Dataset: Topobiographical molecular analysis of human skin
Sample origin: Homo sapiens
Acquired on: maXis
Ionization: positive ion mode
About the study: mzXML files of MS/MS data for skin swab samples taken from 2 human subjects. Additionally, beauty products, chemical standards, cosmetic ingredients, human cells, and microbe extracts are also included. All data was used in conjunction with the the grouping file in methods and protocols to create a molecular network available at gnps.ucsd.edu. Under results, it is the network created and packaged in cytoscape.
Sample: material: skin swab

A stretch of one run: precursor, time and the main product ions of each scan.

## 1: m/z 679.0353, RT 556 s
(173.1553 8); (231.1935 7); (233.1810 9); (255.2317 17); (266.2496 6); (297.2824 7); (337.1058 19); (338.1115 12); (365.1337 35); (366.1396 14); (512.7096 9); (551.3203 7); (663.4557 7); (666.9615 7); (671.0269 6); (674.9818 20); (675.4736 27); (675.9810 33); (676.4746 11); (676.9802 9); (677.4529 50); (679.0266 100)

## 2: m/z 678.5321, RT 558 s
(115.1132 8); (173.1559 8); (227.2044 8); (255.2298 29); (256.2355 10); (283.2558 6); (337.1096 17); (338.1121 7); (365.1382 35); (366.1404 6); (495.2682 6); (607.3829 6); (658.9829 7); (666.4652 7); (671.0082 8); (674.9766 61); (675.4805 62); (675.7939 6); (675.9816 46); (676.4744 17); (676.5432 13); (678.5268 100)

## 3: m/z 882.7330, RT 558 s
(145.1228 100); (146.1260 18); (217.1799 64); (218.1808 15); (289.2367 69); (290.2401 19); (361.2987 14); (362.2929 9); (433.3538 28); (463.2769 9); (505.4131 15); (506.4146 14); (577.4734 13); (669.9732 9); (671.4769 10); (722.5851 10); (815.0703 14); (865.6914 20); (866.6974 13); (867.6931 9); (870.5999 13); (882.7245 39)

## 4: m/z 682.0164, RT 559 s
(115.1120 9); (173.1546 11); (227.1997 11); (231.1963 14); (255.2314 33); (256.2365 8); (284.2633 9); (297.2801 11); (337.1054 25); (365.1376 37); (366.1384 8); (656.0051 8); (677.9581 9); (678.4496 23); (678.5251 38); (678.9608 12); (679.0279 100); (679.4446 12); (679.5287 44); (679.9176 8); (680.0246 28); (682.0089 27)

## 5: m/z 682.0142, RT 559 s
(115.1105 16); (173.1531 36); (233.1744 10); (255.2335 11); (284.2667 9); (289.2411 11); (297.2837 13); (337.1076 20); (338.1096 10); (365.1355 48); (366.1397 11); (656.0003 10); (656.9891 11); (677.9579 10); (678.4540 26); (678.5234 80); (678.9570 18); (679.0287 100); (679.5317 81); (680.0280 32); (680.4698 10); (682.0063 44)

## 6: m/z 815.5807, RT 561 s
(115.1116 3); (117.0924 4); (173.1545 10); (311.2193 2); (369.2654 2); (811.1187 2); (811.6262 4); (812.0922 62); (812.3765 3); (812.5953 100); (813.0146 2); (813.0968 46); (813.5986 30); (815.5758 26)

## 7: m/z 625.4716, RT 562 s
(115.1119 10); (173.1560 16); (226.9521 7); (231.1960 14); (241.1980 8); (245.1602 7); (269.7189 9); (278.1954 8); (290.2307 7); (298.7256 8); (301.7330 8); (324.8417 7); (358.2453 7); (365.2900 10); (379.7791 7); (388.2763 8); (402.2802 9); (444.2917 7); (570.5110 8); (589.5274 10); (623.5140 9); (625.4661 100)

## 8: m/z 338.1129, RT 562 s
(190.9007 28); (252.8746 28); (276.2358 29); (295.0397 26); (338.1086 100)

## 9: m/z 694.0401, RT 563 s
(109.1047 14); (115.1168 14); (121.1052 12); (173.1538 17); (199.1464 11); (233.1754 17); (255.2292 17); (269.2444 13); (309.2711 16); (363.3246 13); (366.1533 11); (376.9485 12); (394.8187 11); (678.4968 13); (685.5255 15); (691.5032 18); (691.5887 38); (691.7405 17); (691.8901 18); (692.2211 20); (692.5349 24); (694.0314 100)

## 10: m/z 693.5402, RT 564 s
(115.1126 5); (117.0920 6); (135.1170 3); (173.1529 9); (175.1315 3); (255.2308 4); (270.7257 3); (298.7416 3); (301.2258 3); (302.2342 3); (405.3208 3); (464.2363 3); (487.3170 3); (503.3487 3); (677.5444 3); (685.0207 6); (685.5202 7); (690.5685 4); (691.4577 3); (691.5164 6); (691.7669 3); (693.5311 100)

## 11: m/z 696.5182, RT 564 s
(99.0793 4); (115.1131 7); (117.0919 9); (118.0939 6); (173.1525 18); (212.1804 5); (289.2360 10); (315.9102 5); (562.9152 5); (685.0179 14); (685.5203 17); (686.0273 7); (687.4897 6); (687.9979 6); (691.6885 5); (693.5311 100); (694.0323 91); (694.1479 6); (694.3541 5); (694.5338 49); (694.6606 5); (696.5115 57)

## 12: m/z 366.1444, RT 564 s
(107.9649 10); (123.9367 10); (128.9538 11); (129.9877 11); (164.0834 10); (190.8954 12); (240.8370 11); (243.1010 8); (274.2076 10); (309.1200 11); (349.1078 11); (366.1396 100)

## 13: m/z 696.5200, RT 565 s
(115.1123 10); (117.0903 7); (173.1548 8); (227.2068 3); (231.1953 7); (232.1996 3); (233.1732 3); (327.7642 3); (487.3248 3); (685.0166 8); (685.5177 7); (686.0229 6); (686.5126 3); (687.4960 3); (693.5296 100); (693.8588 3); (694.0319 99); (694.1949 6); (694.5328 48); (694.6212 4); (694.8268 3); (696.5106 70)

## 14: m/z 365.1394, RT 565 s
(105.0308 2); (107.9676 2); (141.1120 2); (151.0979 2); (164.0808 2); (199.1408 2); (240.8832 2); (243.1004 2); (316.8861 3); (347.3120 2); (362.2680 3); (365.1368 100)

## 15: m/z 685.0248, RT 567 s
(115.1117 11); (117.0905 8); (173.1533 39); (174.1548 14); (175.1330 19); (231.1965 27); (233.1741 14); (269.7206 20); (289.2390 11); (290.2424 8); (298.7387 12); (299.2423 7); (301.2195 9); (356.7830 10); (359.7583 7); (371.2426 7); (530.9269 7); (538.4294 7); (681.5099 10); (681.8403 9); (683.4963 10); (685.0195 100)

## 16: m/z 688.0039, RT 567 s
(115.1120 28); (117.0911 28); (160.1514 11); (173.1525 100); (174.1567 12); (175.1338 16); (227.2068 11); (231.1957 29); (233.1752 29); (250.2051 15); (269.7191 31); (272.1945 11); (289.2369 25); (298.7404 21); (347.2837 11); (356.7833 15); (359.7520 12); (679.4549 14); (685.0186 82); (685.5172 83); (686.0215 49); (687.9988 25)

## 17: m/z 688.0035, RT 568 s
(115.1121 32); (117.0917 32); (173.1547 68); (174.1582 24); (175.1322 18); (231.1953 32); (233.1750 32); (243.1774 19); (249.2076 12); (269.7210 30); (270.2216 20); (272.2046 20); (289.2367 23); (291.2181 18); (298.7399 33); (299.2403 23); (301.2199 16); (327.7598 33); (685.0156 100); (685.5190 98); (686.0214 64); (687.9972 47)

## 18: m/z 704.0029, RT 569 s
(101.0761 9); (117.0913 9); (173.1535 16); (227.2009 11); (231.1978 18); (233.1810 10); (251.1641 10); (268.0108 9); (281.2484 23); (299.1969 9); (324.3046 9); (365.1357 31); (545.8668 9); (586.4967 9); (685.0273 10); (699.5642 9); (699.9892 20); (700.0744 10); (700.4966 23); (700.9935 10); (701.4941 9); (703.9965 100)

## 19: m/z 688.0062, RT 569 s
(115.1131 35); (117.0910 21); (173.1545 59); (174.1588 9); (175.1344 12); (231.1940 25); (233.1746 22); (243.1730 9); (269.7202 23); (272.1989 14); (289.2376 10); (298.7384 17); (299.2441 7); (327.7608 10); (356.7832 7); (357.2814 9); (359.2598 7); (386.3005 7); (443.8431 7); (685.0167 100); (685.5179 75); (686.0212 28)

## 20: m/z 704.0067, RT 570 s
(115.1132 19); (116.1188 19); (129.0915 19); (133.0840 19); (173.1564 36); (183.1200 19); (187.0745 19); (231.1991 30); (268.2386 22); (281.2486 28); (283.2605 38); (309.2773 24); (365.1367 100); (387.2095 24); (626.6275 20); (695.4780 26); (696.6539 22); (699.9847 90); (700.4937 50); (700.9996 25); (701.5264 28); (701.5474 19)

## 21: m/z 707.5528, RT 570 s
(115.1113 23); (117.0928 16); (173.1557 17); (174.1421 9); (231.1960 11); (284.2701 10); (303.8884 9); (348.2871 10); (365.1363 63); (366.1403 18); (685.5163 9); (695.9918 10); (696.4821 16); (700.9741 10); (704.0002 53); (704.5002 94); (704.5818 11); (704.6373 11); (704.9968 61); (705.4927 9); (705.9977 12); (707.5457 100)

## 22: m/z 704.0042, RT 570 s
(111.1179 4); (115.1130 8); (117.0935 7); (173.1537 14); (175.1315 5); (281.2459 12); (307.2607 5); (309.2711 6); (323.2853 5); (365.1001 6); (365.1364 26); (366.1339 13); (661.9594 6); (699.0444 9); (699.9916 42); (700.4943 14); (701.0032 12); (701.1898 5); (701.4965 10); (702.1349 5); (702.1813 5); (703.9954 100)

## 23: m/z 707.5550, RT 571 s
(115.0736 9); (115.1098 15); (173.1591 13); (222.1378 7); (229.1468 9); (298.2860 7); (309.2806 11); (322.2169 6); (365.1340 57); (366.1395 12); (411.2661 6); (504.2900 8); (522.6566 7); (695.9907 8); (703.9909 37); (704.4971 72); (704.6014 15); (704.9954 51); (705.5002 36); (705.6070 11); (705.9846 13); (707.5457 100)

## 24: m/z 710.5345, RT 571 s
(112.0545 8); (173.1570 9); (207.1082 7); (231.1990 8); (269.2391 8); (282.2571 8); (290.2240 16); (306.2184 8); (347.2860 7); (365.1362 41); (366.1401 12); (371.8128 7); (543.4074 8); (699.0200 10); (706.4775 20); (706.9722 23); (707.4739 31); (707.5455 100); (707.9805 25); (708.0475 97); (708.5510 82); (710.5280 28)

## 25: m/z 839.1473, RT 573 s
(156.0872 9); (173.1530 27); (175.1312 17); (227.2037 12); (231.2030 18); (232.2056 8); (233.1768 19); (269.2373 8); (281.2579 9); (283.2610 12); (289.1953 8); (543.3703 12); (561.4111 9); (696.5226 8); (698.9953 11); (700.0052 8); (834.6302 8); (835.7119 15); (836.6324 15); (837.0781 10); (837.5837 10); (839.1392 100)

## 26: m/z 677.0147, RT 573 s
(115.1123 19); (117.0908 32); (173.1543 100); (175.1355 25); (227.1978 20); (231.1948 54); (232.2087 12); (233.1740 20); (289.2389 17); (308.2702 13); (337.1061 49); (349.2572 19); (365.1349 63); (366.1329 15); (368.2828 12); (407.2963 20); (541.4071 13); (555.6880 13); (608.9518 12); (674.5356 14); (674.6140 17); (675.5052 16)

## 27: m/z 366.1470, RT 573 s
(151.0954 32); (158.9617 35); (203.8905 37); (219.9859 47); (243.0986 100); (325.1930 37)

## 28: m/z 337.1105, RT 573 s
(133.0863 100)

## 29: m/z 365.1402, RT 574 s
(116.0546 2); (128.0635 3); (243.1017 2); (303.1229 3); (320.2856 2); (365.1366 100)

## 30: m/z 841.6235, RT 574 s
(115.1128 15); (117.0917 14); (173.1528 32); (174.1565 19); (227.2008 12); (231.1946 13); (233.1746 14); (289.2353 13); (298.7413 9); (349.2632 13); (681.0313 11); (699.4792 10); (715.4496 9); (832.5546 9); (837.6352 9); (837.8850 9); (838.5028 12); (838.5585 10); (838.6347 100); (839.1373 85); (839.6381 71); (841.6160 53)

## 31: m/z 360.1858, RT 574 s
(105.0351 15); (107.9681 12); (127.1181 7); (163.0753 100); (163.1500 6); (164.0797 14); (183.1711 6); (191.9295 6)

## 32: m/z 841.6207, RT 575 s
(108.0917 9); (115.1131 15); (117.0916 12); (173.1542 29); (227.2040 18); (231.1972 17); (233.1759 14); (367.2652 7); (371.2537 8); (445.3111 7); (621.7949 7); (698.5138 7); (787.1836 7); (830.1213 9); (837.1567 7); (838.6364 98); (838.9384 7); (839.1376 68); (839.5345 13); (839.6422 92); (839.9219 11); (841.6134 100)

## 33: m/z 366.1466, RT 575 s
(105.0338 73); (107.9718 63); (129.9950 43); (196.0834 63); (207.9475 77); (243.1009 100); (244.1043 47); (272.8825 80); (281.0915 70); (364.2171 63)

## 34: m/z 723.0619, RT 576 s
(117.0918 17); (173.1568 12); (174.1640 9); (175.1378 14); (231.1953 9); (233.1764 10); (253.2193 10); (279.2277 8); (283.2636 13); (579.3586 7); (587.4518 7); (704.9008 7); (714.0448 12); (714.5297 7); (717.0053 7); (720.5524 12); (720.6325 8); (720.7559 14); (720.8039 7); (721.4698 8); (721.5353 12); (723.0537 100)

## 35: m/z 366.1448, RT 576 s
(125.9395 10); (129.9876 11); (189.1276 11); (230.8806 10); (282.9542 13); (366.1402 100)

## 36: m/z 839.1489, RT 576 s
(115.1135 70); (117.0918 29); (123.1241 20); (137.1093 21); (173.1577 100); (174.1582 21); (175.1361 32); (227.1996 45); (228.2044 26); (231.1968 73); (233.1749 53); (269.7254 20); (289.2371 29); (369.2541 24); (445.3148 23); (539.4623 32); (699.4745 21); (789.5385 21); (793.5602 32); (830.6223 29); (833.5903 21); (837.6137 39)

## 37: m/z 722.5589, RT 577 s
(115.1129 5); (117.0915 6); (145.1217 4); (173.0182 4); (173.1535 10); (174.1419 4); (231.1961 5); (233.1716 5); (283.2634 6); (307.2611 7); (369.2675 5); (503.3461 3); (608.4165 4); (714.0321 6); (714.5323 8); (715.0642 8); (719.4374 5); (719.4960 4); (719.6134 4); (720.5579 7); (720.6273 4); (722.5500 100)

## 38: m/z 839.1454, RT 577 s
(115.1118 11); (116.1133 6); (117.0911 11); (118.0950 5); (159.1396 5); (173.1535 22); (175.1331 5); (189.1466 5); (227.2006 5); (231.1584 5); (231.1967 13); (233.1775 11); (234.1799 4); (284.2698 5); (289.2417 8); (309.2803 4); (369.2595 9); (429.2820 4); (482.3749 5); (540.4124 4); (837.6083 5); (839.1375 100)

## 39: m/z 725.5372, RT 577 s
(115.1119 6); (117.0913 4); (173.1549 10); (174.1573 3); (175.1308 7); (231.1974 4); (232.1963 3); (289.2254 3); (295.2627 3); (555.4579 3); (714.5413 4); (715.0378 6); (716.5154 4); (721.3327 4); (721.9270 3); (722.5511 91); (723.0555 100); (723.1546 4); (723.2119 3); (723.4904 4); (723.5530 29); (725.5302 49)

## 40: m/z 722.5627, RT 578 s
(115.1113 5); (117.0909 7); (118.0981 2); (119.0867 2); (173.1541 7); (175.1330 2); (231.1972 3); (233.1739 3); (234.1788 2); (349.2556 2); (369.2570 2); (429.2883 4); (714.0420 4); (714.5473 3); (715.0440 4); (716.5179 2); (717.0193 2); (719.4796 2); (719.8732 2); (720.5377 2); (720.6247 3); (722.5520 100)

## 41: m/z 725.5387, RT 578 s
(115.1127 11); (117.0926 12); (173.1540 16); (175.1311 5); (193.1432 4); (231.1948 9); (233.1721 5); (289.2378 4); (298.7416 4); (371.2417 3); (641.5109 4); (714.0406 6); (714.5396 9); (715.0513 4); (721.8851 3); (722.5511 96); (723.0527 100); (723.1392 3); (723.2227 4); (723.4185 4); (723.5578 49); (725.5305 48)

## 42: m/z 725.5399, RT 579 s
(115.1121 6); (117.0903 8); (173.1533 13); (175.1351 4); (231.1956 3); (233.1760 5); (269.7191 3); (298.7409 2); (714.0396 7); (714.5444 7); (715.0394 3); (722.0396 2); (722.5525 86); (723.0526 100); (723.4717 2); (723.5558 34); (725.5307 75)

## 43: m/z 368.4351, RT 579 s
(146.9502 15); (182.1554 13); (222.8437 14); (286.0259 12); (325.3257 15); (329.2497 12); (365.1392 11); (366.1367 100); (366.4356 8)

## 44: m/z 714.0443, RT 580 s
(115.1122 16); (117.0903 12); (159.1349 10); (173.1538 49); (175.1318 11); (231.1943 37); (233.1748 10); (269.2557 11); (270.2255 13); (272.1933 9); (289.2329 17); (298.7416 20); (299.2415 14); (307.2667 12); (327.7615 12); (330.2356 10); (356.7908 10); (414.8237 12); (503.3622 9); (543.3940 9); (711.5629 13); (714.0380 100)

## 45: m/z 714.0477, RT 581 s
(115.1114 25); (117.0936 9); (173.1539 44); (231.1956 17); (233.1764 10); (269.7216 8); (270.2224 9); (270.7193 8); (272.1968 9); (289.2405 6); (291.2155 9); (298.7426 12); (299.2429 13); (327.7645 13); (328.2636 7); (336.7600 7); (349.2612 6); (356.7852 12); (357.2919 9); (407.3037 7); (711.5236 7); (714.0388 100)

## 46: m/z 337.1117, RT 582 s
(106.0510 100); (319.2763 100); (335.2205 74)

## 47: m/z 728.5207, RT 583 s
(115.1111 4); (117.0919 2); (173.1534 9); (231.1966 4); (243.1781 2); (301.2188 3); (369.2634 2); (724.5564 3); (725.0308 75); (725.3960 2); (725.5325 100); (726.0328 70); (726.5352 19); (728.5105 30)

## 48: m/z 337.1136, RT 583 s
(107.9635 91); (184.8931 95); (233.0761 86); (289.1954 100); (319.2263 91)

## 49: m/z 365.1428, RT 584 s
(158.9692 100); (226.2517 73); (243.1030 73); (244.0966 85); (249.1420 81); (275.1628 85); (319.2791 65); (363.2103 54)

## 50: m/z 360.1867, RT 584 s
(85.0732 5); (105.0347 42); (107.9679 10); (163.0763 100); (163.1061 5); (164.0799 25); (167.1869 6); (255.0670 5); (331.2113 6); (358.3392 6)

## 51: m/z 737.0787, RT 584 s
(107.9675 9); (115.1114 28); (117.0908 9); (127.1135 9); (167.1021 9); (173.1566 14); (174.1630 10); (251.1607 11); (269.2489 18); (273.1778 13); (358.2564 9); (365.1303 8); (714.5721 9); (724.5128 9); (725.0320 9); (728.5508 12); (733.0112 17); (733.5136 20); (734.0192 36); (734.5173 18); (735.4940 47); (737.0692 100)

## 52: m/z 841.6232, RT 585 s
(115.1131 8); (117.0916 4); (173.1538 10); (174.1555 2); (175.1334 2); (231.1956 3); (233.1727 3); (838.6350 68); (839.1375 100); (839.6396 46); (841.6139 55)

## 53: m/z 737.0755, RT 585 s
(95.0856 14); (115.1141 16); (145.0835 12); (147.1261 14); (173.1536 25); (227.2023 45); (233.1684 19); (255.2304 43); (269.2544 12); (283.2618 13); (315.2705 12); (342.2616 14); (563.9244 12); (695.7040 13); (724.4753 12); (733.0217 36); (733.5225 49); (734.0173 63); (734.2157 18); (734.5203 22); (735.4924 100); (737.0707 65)

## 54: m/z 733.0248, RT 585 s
(115.1129 10); (173.1555 22); (174.1550 6); (227.1992 11); (227.9265 6); (233.1741 19); (242.1622 6); (255.2310 21); (269.2497 10); (324.8882 7); (376.7281 7); (419.3488 6); (642.9061 7); (728.0204 8); (728.5115 19); (729.0098 28); (729.5123 20); (730.0184 8); (730.0728 7); (730.5496 14); (730.5994 6); (733.0186 100)

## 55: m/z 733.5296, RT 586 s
(115.1120 48); (173.1511 64); (227.2001 100); (230.2043 25); (251.1607 24); (255.2313 79); (269.2482 43); (280.1852 23); (281.2524 23); (283.2684 23); (309.7141 30); (332.2143 24); (423.0332 31); (695.5991 27); (704.1565 26); (728.0685 38); (729.0002 64); (729.4995 37); (730.0179 44); (730.5215 32); (731.0605 27); (731.7606 35)

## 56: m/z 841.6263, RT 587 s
(115.1119 14); (117.0916 8); (159.1414 2); (173.1548 20); (174.1571 2); (175.1340 4); (231.1976 6); (232.1954 2); (233.1746 6); (291.2208 3); (298.7398 3); (347.2798 3); (485.3476 2); (735.5144 3); (830.1261 3); (838.5397 3); (838.6369 100); (838.9039 2); (839.0238 2); (839.1376 84); (839.6426 67); (841.6165 70)

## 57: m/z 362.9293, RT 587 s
(105.0370 64); (135.0084 31); (151.0931 26); (158.9638 44); (163.0753 100); (164.0762 47); (226.9504 43); (360.2917 39)

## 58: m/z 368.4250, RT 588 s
(112.0862 4); (112.1199 4); (139.1376 4); (216.9242 7); (226.9554 4); (287.2716 4); (289.2902 4); (324.3227 2); (325.3296 4); (349.1933 4); (365.1423 4); (366.1401 17); (368.4266 100)

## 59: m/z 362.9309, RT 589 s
(105.0324 41); (107.0360 32); (107.9666 24); (125.0732 24); (163.0765 100); (164.0791 68); (361.2365 26)

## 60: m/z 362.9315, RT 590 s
(105.0342 24); (151.1004 27); (158.9647 46); (163.0757 100); (164.0782 30); (220.0981 27); (226.9532 91); (243.0967 23); (244.1092 26); (309.0081 26)

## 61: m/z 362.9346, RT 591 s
(105.0347 19); (106.0385 19); (129.9898 16); (158.9592 14); (163.0741 100); (164.0807 28); (224.8842 15); (226.9506 34); (296.9174 19); (298.8631 14); (343.1489 13); (344.1585 25); (344.3430 16); (347.2674 14); (347.3156 28)
